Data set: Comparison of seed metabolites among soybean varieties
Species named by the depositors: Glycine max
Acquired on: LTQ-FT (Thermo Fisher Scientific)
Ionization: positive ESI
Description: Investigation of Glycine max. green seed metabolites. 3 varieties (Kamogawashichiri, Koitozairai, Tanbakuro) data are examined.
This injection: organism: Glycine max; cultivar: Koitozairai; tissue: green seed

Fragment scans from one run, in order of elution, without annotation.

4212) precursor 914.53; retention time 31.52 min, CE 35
405.35	7
423.35	48
441.29	74
459.06	7
581.30	20
599.24	100
605.09	33
616.39	13
617.02	78
635.02	18
737.05	11
763.19	12
767.08	27
781.05	23

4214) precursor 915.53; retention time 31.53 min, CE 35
423.31	48
424.37	20
441.29	78
442.29	29
599.30	93
600.32	41
605.15	50
617.01	100
618.04	42
635.15	28
763.00	24
767.06	35
768.12	14
781.10	28

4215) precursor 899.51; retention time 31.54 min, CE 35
363.40	4
365.48	4
405.39	25
423.36	100
424.31	13
493.33	4
511.40	23
581.40	69
582.43	18
599.33	32
600.30	5
669.25	12
687.24	4
718.86	4

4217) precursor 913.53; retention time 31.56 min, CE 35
304.98	6
423.48	54
441.31	89
581.47	23
599.29	100
605.18	33
616.45	12
617.19	72
635.01	13
737.16	6
748.82	6
762.95	13
767.14	18
781.17	16

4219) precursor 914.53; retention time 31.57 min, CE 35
405.58	8
423.35	52
441.32	78
581.48	23
599.27	100
600.36	8
605.10	38
617.02	94
618.16	7
634.97	19
737.25	10
762.99	12
767.11	24
780.99	24

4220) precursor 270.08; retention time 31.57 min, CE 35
107.12	11
118.09	4
136.07	5
137.18	3
199.17	3
213.11	35
214.29	5
237.23	45
238.20	8
239.16	4
241.15	8
253.47	20
254.15	100
255.25	16

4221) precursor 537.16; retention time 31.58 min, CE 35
184.22	4
269.10	100
518.41	4

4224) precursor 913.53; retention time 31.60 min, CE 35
405.48	6
423.44	51
441.25	88
458.18	5
581.42	24
599.36	100
605.13	29
616.55	9
617.18	58
635.16	12
749.03	14
763.10	13
766.95	19
781.14	22

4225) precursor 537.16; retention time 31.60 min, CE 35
269.15	100

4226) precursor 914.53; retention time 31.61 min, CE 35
423.34	45
441.32	71
581.40	13
599.25	100
600.33	10
605.05	34
616.98	84
618.06	14
635.08	19
737.16	15
762.70	13
763.46	10
766.98	23
781.05	24

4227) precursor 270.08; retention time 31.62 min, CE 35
107.15	12
118.07	5
136.07	7
163.16	4
213.20	33
214.24	6
237.08	39
238.10	8
239.16	3
241.18	4
253.03	12
254.11	100
255.17	17
256.24	3

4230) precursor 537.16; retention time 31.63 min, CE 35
269.15	100

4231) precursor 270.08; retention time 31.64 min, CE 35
107.16	11
118.13	7
136.11	6
137.09	3
163.13	4
213.26	37
214.30	4
237.06	44
238.03	7
239.04	2
241.17	9
253.12	12
254.11	100
255.12	18

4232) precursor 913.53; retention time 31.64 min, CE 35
365.28	5
423.32	55
441.37	85
581.42	15
597.42	5
599.21	100
599.91	5
605.17	20
616.89	68
749.03	6
762.46	5
763.14	17
766.98	14
781.16	13

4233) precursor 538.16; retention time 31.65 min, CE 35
269.20	100

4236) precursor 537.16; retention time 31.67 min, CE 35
269.14	100

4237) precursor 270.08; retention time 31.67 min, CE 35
107.13	11
118.11	5
136.10	7
137.00	4
163.04	5
213.16	34
214.28	4
237.17	45
238.17	6
239.17	3
241.18	6
253.30	12
254.11	100
255.13	20

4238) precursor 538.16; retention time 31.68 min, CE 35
184.21	2
269.12	100
270.23	3

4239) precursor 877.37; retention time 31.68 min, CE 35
397.34	4
609.35	100

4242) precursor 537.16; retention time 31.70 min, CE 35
184.12	2
269.15	100

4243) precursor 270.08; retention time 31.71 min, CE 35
107.16	11
118.09	7
136.19	4
137.07	4
163.14	3
213.14	36
214.21	7
237.24	44
238.21	7
239.24	4
241.25	7
253.30	13
254.16	100
255.19	22

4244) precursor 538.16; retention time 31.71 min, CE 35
184.23	2
269.15	100
270.27	4

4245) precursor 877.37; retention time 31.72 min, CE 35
397.36	2
609.34	100

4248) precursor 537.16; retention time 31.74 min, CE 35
184.10	3
269.14	100
520.43	3

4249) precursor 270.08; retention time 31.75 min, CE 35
107.15	10
118.10	4
136.06	3
137.06	4
163.12	2
213.18	30
214.23	6
237.12	38
238.16	9
241.31	7
253.09	9
254.19	100
255.15	15
256.24	3

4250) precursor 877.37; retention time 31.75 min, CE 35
609.47	100

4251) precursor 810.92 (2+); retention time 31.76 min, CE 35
665.88	11
666.63	14
680.15	60
681.15	10
722.72	15
736.70	100
737.63	15
787.95	9
788.72	9
1065.54	7
1164.66	17
1165.65	13
1221.65	10
1222.70	7

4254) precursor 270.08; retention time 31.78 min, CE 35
107.16	11
118.07	5
136.07	4
137.12	5
163.16	2
213.24	31
214.25	5
237.23	37
238.23	6
239.26	3
241.26	6
253.17	11
254.14	100
255.22	17

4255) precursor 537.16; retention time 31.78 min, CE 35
184.20	4
210.33	2
269.15	100
425.20	3
481.64	2
501.34	3
517.78	4
518.50	5
520.69	3

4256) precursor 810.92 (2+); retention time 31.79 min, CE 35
665.84	15
666.45	9
680.12	100
681.12	17
722.68	34
736.44	99
737.13	87
788.14	24
793.26	11
1065.55	13
1164.62	35
1165.65	16
1221.67	15
1222.70	10

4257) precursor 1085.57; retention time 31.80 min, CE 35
405.43	29
423.42	97
441.33	11
548.89	16
566.99	58
581.47	90
584.85	17
599.22	17
725.22	100
742.59	16
743.29	18
760.90	10
923.23	17
938.91	9

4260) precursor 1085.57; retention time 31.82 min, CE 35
365.48	4
405.57	22
423.40	100
441.23	6
549.13	5
566.57	5
567.17	39
581.33	91
585.09	10
599.26	19
725.12	78
743.05	20
923.18	15
939.13	6

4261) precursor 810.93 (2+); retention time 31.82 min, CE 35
666.19	20
679.85	36
680.53	37
681.41	7
722.75	16
736.69	100
737.58	30
788.10	15
793.28	10
1065.52	9
1066.68	6
1164.66	23
1165.60	12
1221.72	10

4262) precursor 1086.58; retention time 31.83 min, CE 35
405.37	20
423.38	74
424.45	27
566.99	56
568.15	11
581.36	90
582.37	29
584.81	14
599.33	29
725.12	100
726.21	26
743.03	37
760.88	13
923.19	26

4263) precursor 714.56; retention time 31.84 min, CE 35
516.47	3
534.35	17
552.06	3
573.51	10
574.61	3
696.39	100
697.34	4

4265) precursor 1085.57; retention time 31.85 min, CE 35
365.41	6
405.39	20
423.36	68
441.18	6
549.02	6
566.60	13
567.23	29
581.47	100
584.91	6
599.42	18
725.20	77
742.42	8
743.14	17
923.29	19

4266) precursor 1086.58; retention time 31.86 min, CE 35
405.43	22
423.34	82
424.41	17
566.95	49
568.03	12
581.40	93
582.42	27
584.88	10
599.32	20
725.09	100
726.23	24
742.93	38
760.84	12
923.20	23

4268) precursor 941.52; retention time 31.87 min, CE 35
351.10	3
379.41	3
421.39	33
439.28	77
456.54	4
457.18	4
579.49	5
597.34	84
603.11	11
614.81	34
615.44	10
633.31	3
779.06	3
795.15	100

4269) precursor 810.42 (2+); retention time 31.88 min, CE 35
666.18	19
667.18	5
680.13	55
681.18	11
722.65	18
727.87	8
736.66	100
737.68	16
788.17	17
994.57	5
1065.60	9
1164.59	19
1165.73	12
1221.70	8

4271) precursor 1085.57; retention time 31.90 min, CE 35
365.57	6
405.48	22
423.43	58
548.97	4
566.49	11
567.20	37
581.43	100
585.14	9
599.44	19
617.19	6
725.19	86
742.96	30
760.86	6
923.17	22

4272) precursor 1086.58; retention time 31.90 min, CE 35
405.36	18
423.40	72
424.42	12
441.34	10
567.04	44
581.40	82
582.46	23
599.33	22
725.12	100
726.22	21
742.99	37
744.13	11
923.26	22
924.23	8

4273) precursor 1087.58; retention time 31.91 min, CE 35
405.31	17
423.40	73
424.40	25
567.03	59
568.00	20
581.37	84
582.44	22
584.96	11
599.29	23
725.19	100
726.20	40
743.10	46
761.02	11
923.07	35

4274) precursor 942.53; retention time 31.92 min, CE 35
421.36	23
422.47	7
439.30	55
440.43	16
456.73	7
597.31	78
598.45	20
603.07	12
614.98	46
616.12	9
632.93	7
779.07	5
795.17	100
796.31	24

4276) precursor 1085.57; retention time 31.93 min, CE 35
365.37	6
405.37	26
423.35	81
549.25	9
566.45	7
567.17	48
581.37	100
584.95	9
599.46	18
617.09	5
725.11	100
743.07	31
761.10	6
923.16	24

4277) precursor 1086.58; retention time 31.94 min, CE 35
405.43	23
423.37	76
424.47	16
566.95	53
568.09	12
581.41	81
582.50	19
584.91	14
599.38	20
725.10	100
726.20	21
742.99	34
760.83	10
923.18	18

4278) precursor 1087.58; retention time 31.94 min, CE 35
405.39	13
423.36	65
424.42	21
567.02	52
568.10	24
581.39	83
582.37	35
584.87	15
599.38	19
725.16	100
726.19	33
743.09	33
761.00	14
923.12	28

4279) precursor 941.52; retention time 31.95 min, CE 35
381.23	4
403.51	4
421.48	37
439.37	85
456.99	5
579.40	8
597.40	100
602.56	5
603.18	9
615.04	43
633.35	4
779.07	6
794.60	5
795.25	97

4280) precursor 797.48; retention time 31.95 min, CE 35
351.18	3
365.36	5
383.23	3
405.42	12
423.33	61
441.31	67
458.92	3
581.38	29
599.24	100
599.91	2
616.56	3
617.20	12

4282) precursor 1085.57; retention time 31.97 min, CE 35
405.38	24
423.44	77
441.40	6
549.25	9
566.62	11
567.24	29
581.39	100
584.57	5
585.29	6
599.42	21
725.13	76
743.16	19
922.72	6
923.33	14

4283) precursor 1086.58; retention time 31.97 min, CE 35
405.50	24
423.39	72
424.54	17
441.37	8
567.02	55
568.10	11
581.33	100
582.37	28
585.06	10
599.26	19
725.19	98
726.29	28
743.14	38
923.17	13

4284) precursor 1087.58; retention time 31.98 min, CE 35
405.44	16
423.40	60
424.43	24
567.04	43
568.09	18
581.41	75
582.44	30
585.08	13
599.33	17
725.17	100
726.15	47
742.95	40
744.13	15
923.16	24

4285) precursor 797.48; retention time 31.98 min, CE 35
247.33	2
365.39	3
383.52	4
405.51	11
423.40	56
441.33	59
581.32	23
599.27	100
616.74	8
617.40	4

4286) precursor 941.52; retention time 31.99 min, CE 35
381.42	7
403.40	5
421.34	30
439.31	70
456.88	6
579.49	6
597.29	87
603.09	9
614.57	9
615.23	37
632.93	7
761.26	3
778.92	4
795.18	100

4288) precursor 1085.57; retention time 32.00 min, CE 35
405.44	25
423.43	87
441.27	7
549.11	10
567.07	46
581.37	100
585.20	9
599.30	22
617.09	4
724.70	17
725.30	72
743.15	27
760.86	8
923.28	14

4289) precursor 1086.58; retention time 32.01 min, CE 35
405.44	27
423.41	63
424.54	12
567.11	45
568.15	10
581.37	81
582.47	17
584.84	10
599.27	16
725.16	100
726.26	18
743.02	29
760.91	9
923.01	20

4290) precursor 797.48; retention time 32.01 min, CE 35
351.30	2
365.37	4
383.33	2
405.46	11
423.46	56
441.32	60
581.45	27
599.26	100
616.99	15

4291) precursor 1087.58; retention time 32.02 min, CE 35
405.33	18
423.34	69
424.40	20
567.11	48
568.13	15
581.31	87
582.37	29
599.34	16
725.17	100
726.20	39
742.97	39
760.98	12
923.04	29
924.20	10

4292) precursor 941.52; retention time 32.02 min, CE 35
323.01	3
381.29	3
403.55	3
421.48	40
439.34	84
579.52	8
597.33	100
603.00	6
614.09	6
615.08	53
633.28	12
776.92	5
794.45	5
795.17	96

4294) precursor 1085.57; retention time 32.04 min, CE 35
365.36	9
405.39	30
423.35	77
441.24	9
549.11	7
567.07	40
581.35	100
585.04	10
599.30	21
724.69	12
725.32	82
742.55	8
743.25	25
923.12	28

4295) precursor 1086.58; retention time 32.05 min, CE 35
405.37	30
423.36	77
424.40	21
549.14	10
567.03	48
568.11	11
581.36	75
582.39	24
585.02	10
599.38	22
725.20	100
726.23	27
742.99	38
923.06	27

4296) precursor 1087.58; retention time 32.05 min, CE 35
405.40	27
423.33	75
424.33	29
567.02	56
568.12	20
581.40	97
582.36	35
599.29	21
725.18	100
726.23	43
742.94	42
744.13	15
760.96	12
923.05	26

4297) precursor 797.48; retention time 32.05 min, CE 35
229.35	2
247.28	3
351.26	2
365.40	4
383.42	3
405.41	13
423.36	59
424.32	2
441.28	61
442.18	2
581.48	21
599.23	100
600.50	3
617.17	15

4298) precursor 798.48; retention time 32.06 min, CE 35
247.19	4
365.33	3
383.37	3
405.46	10
423.40	60
424.44	16
441.35	67
442.46	15
581.40	28
582.53	7
599.35	100
600.34	29
617.04	16
618.27	5

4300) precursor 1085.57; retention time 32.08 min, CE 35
365.32	5
405.40	21
423.34	70
441.28	5
549.12	7
567.06	44
581.40	100
599.33	22
617.10	5
725.17	75
743.02	32
760.97	5
922.64	5
923.27	15

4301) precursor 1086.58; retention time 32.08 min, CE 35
405.38	21
406.53	10
423.36	73
424.45	13
566.91	54
567.94	11
581.41	96
582.39	22
599.29	19
725.14	100
726.18	19
743.01	34
923.10	24
924.22	11

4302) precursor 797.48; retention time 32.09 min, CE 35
229.37	3
351.26	3
365.29	6
383.35	2
405.51	11
423.40	63
424.37	2
441.32	62
580.76	3
581.56	24
599.35	100
600.34	5
617.10	17
634.95	3

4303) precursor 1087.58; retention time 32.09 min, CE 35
405.43	23
423.43	68
424.44	24
567.05	53
568.05	20
581.38	89
582.43	35
585.05	10
599.29	20
725.20	100
726.18	45
743.15	38
923.10	22
924.10	12

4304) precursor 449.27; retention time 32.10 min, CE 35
169.10	8
187.12	2
245.32	5
263.40	6
337.31	100
431.18	35

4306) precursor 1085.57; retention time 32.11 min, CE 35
365.42	5
405.41	25
423.34	88
441.46	7
549.37	4
566.95	54
581.36	100
584.96	11
599.31	24
617.21	4
725.08	100
743.01	27
760.98	8
923.16	20

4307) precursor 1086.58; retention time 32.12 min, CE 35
405.43	25
423.37	74
424.49	23
567.03	63
568.07	10
581.39	100
582.39	26
585.03	13
599.29	18
724.60	10
725.22	100
726.28	23
743.00	36
923.09	34

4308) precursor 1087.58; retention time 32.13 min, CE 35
405.45	17
423.38	57
424.48	18
567.05	50
568.05	14
581.39	83
582.43	25
585.01	14
599.31	17
725.22	100
726.25	35
743.11	35
923.03	26
924.21	15

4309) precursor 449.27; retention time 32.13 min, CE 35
169.10	7
187.14	3
245.31	5
263.32	6
337.35	100
431.17	29

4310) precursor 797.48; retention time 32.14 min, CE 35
247.23	4
315.42	3
405.48	9
423.33	61
424.30	5
441.33	71
581.42	30
582.45	4
599.28	100
600.26	14
617.08	19
618.05	4
681.53	3
760.47	3

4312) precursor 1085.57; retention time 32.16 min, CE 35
365.36	5
405.47	22
423.38	90
441.51	9
548.98	6
567.06	41
581.39	100
585.11	8
599.45	24
725.12	88
742.07	6
743.02	28
760.61	7
923.16	19

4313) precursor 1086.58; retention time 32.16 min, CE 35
405.48	19
423.35	79
424.37	13
566.99	47
568.12	11
581.30	98
582.43	25
585.12	10
599.30	21
725.21	100
726.29	23
742.87	31
761.03	14
923.19	21

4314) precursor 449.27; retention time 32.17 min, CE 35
169.04	8
187.06	3
245.39	5
263.40	5
337.35	100
431.13	32

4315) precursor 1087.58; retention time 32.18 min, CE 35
405.44	19
423.35	62
424.42	21
567.08	57
581.41	90
582.43	27
584.89	19
599.29	19
725.14	100
726.18	49
743.08	38
744.13	14
761.03	14
923.17	28

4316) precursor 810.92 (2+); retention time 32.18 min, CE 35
665.93	19
666.59	17
679.88	63
680.58	57
722.66	18
736.40	100
737.16	88
788.38	31
793.68	15
1065.65	13
1164.64	34
1165.64	21
1221.68	16
1222.61	10

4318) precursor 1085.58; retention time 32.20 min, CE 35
365.41	6
405.53	19
423.45	59
441.28	8
567.13	29
581.35	100
584.89	7
598.93	5
599.53	9
725.15	76
743.04	22
760.60	7
923.10	20
939.14	7

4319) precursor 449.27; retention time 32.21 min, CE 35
169.07	7
245.31	5
263.34	4
337.33	100
338.37	4
431.14	30

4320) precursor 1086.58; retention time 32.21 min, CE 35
405.45	24
423.35	84
424.43	16
549.32	7
567.00	58
581.37	94
582.51	36
584.89	11
599.19	23
725.16	100
726.31	21
742.93	36
923.11	30
939.02	10

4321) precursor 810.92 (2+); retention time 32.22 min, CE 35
665.86	10
666.66	12
680.12	66
680.97	8
722.48	12
727.78	7
736.67	100
737.56	21
787.99	11
788.69	10
1065.56	9
1164.62	20
1165.61	13
1221.69	8

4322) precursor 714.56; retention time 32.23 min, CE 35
516.48	2
534.49	18
573.53	10
574.57	3
696.38	100

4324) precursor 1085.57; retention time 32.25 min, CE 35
365.57	8
405.50	13
423.41	65
441.45	11
567.00	45
581.44	100
585.02	6
599.27	26
723.44	7
725.17	72
743.20	13
761.10	12
923.38	17
939.28	6

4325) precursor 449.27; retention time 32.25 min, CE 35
169.02	8
187.11	4
245.29	5
263.29	5
337.36	100
431.13	33

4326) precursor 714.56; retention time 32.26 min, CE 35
534.41	15
573.47	9
574.51	3
696.38	100

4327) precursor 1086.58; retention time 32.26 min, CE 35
405.43	26
423.36	68
424.38	20
567.08	43
581.37	100
582.40	32
585.02	11
599.47	13
725.15	84
726.13	24
743.02	29
760.94	16
922.86	12
939.05	16

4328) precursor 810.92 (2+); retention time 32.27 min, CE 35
666.22	15
679.83	28
680.61	27
722.42	7
723.17	10
736.67	100
737.67	14
788.18	15
793.62	6
1065.61	9
1164.68	19
1165.66	9
1221.66	10
1222.77	8

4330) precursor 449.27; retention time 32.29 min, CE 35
169.09	8
245.37	5
263.37	5
337.36	100
338.39	2
430.62	3
431.24	29

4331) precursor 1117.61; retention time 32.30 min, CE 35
365.52	18
405.42	34
423.37	98
525.31	12
542.99	6
581.42	100
587.02	7
599.33	30
617.21	12
683.38	13
749.02	9
970.35	6
971.12	59
1003.17	5

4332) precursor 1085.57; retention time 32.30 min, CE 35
365.45	15
405.31	34
423.39	100
441.50	14
567.21	47
581.45	91
583.36	14
585.04	10
599.23	24
725.16	79
743.10	50
761.08	12
923.12	10
939.10	24
